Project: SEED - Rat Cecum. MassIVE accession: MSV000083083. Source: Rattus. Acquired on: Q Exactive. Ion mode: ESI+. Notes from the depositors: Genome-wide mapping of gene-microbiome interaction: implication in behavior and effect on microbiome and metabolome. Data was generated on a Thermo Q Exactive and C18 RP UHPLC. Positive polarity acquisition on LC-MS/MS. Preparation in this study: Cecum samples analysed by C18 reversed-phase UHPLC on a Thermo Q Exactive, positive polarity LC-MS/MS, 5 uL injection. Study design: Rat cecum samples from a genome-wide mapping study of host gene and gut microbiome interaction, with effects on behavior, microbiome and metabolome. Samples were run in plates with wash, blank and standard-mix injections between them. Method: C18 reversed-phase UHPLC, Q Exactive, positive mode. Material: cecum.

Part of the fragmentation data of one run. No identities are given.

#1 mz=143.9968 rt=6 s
strong (>30%): 84.960
medium (5-30%): 102.948 102.970 120.024 120.981 122.019
weak (<5%): 97.008 121.966 125.964

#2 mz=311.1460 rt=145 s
strong (>30%): 311.147
medium (5-30%): 63.925 84.081

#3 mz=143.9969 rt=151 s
strong (>30%): 84.960 120.024 122.019
medium (5-30%): 97.008 102.970 121.966

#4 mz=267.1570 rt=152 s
strong (>30%): 267.156
weak (<5%): 156.832

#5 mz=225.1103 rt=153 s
strong (>30%): 225.110
medium (5-30%): 87.942 93.070 102.941 112.900 121.065 126.054 156.815
weak (<5%): 53.943 70.896

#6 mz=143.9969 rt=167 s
strong (>30%): 84.960 120.024 122.019
medium (5-30%): 86.096 97.008 102.970 120.981 121.966

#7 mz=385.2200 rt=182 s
strong (>30%): 385.219
weak (<5%): 113.087 170.854 182.050 267.736

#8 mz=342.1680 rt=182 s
strong (>30%): 342.168
medium (5-30%): 67.782 114.283 128.919 164.474 207.398 305.611
weak (<5%): 53.334 54.194 54.822 71.668

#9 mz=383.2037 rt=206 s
strong (>30%): 226.045 383.204

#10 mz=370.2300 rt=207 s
strong (>30%): 370.227
medium (5-30%): 58.964 129.000 236.235

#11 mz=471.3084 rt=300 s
strong (>30%): 471.305
medium (5-30%): 60.052 66.999 76.020 95.085 105.069 107.086 109.101 119.086 121.101 133.101 141.168 145.100 161.133 173.132 175.149 185.133 187.149 191.179 209.862 413.340

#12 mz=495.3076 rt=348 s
strong (>30%): 495.307
medium (5-30%): 184.073
weak (<5%): 86.097 233.183 251.873
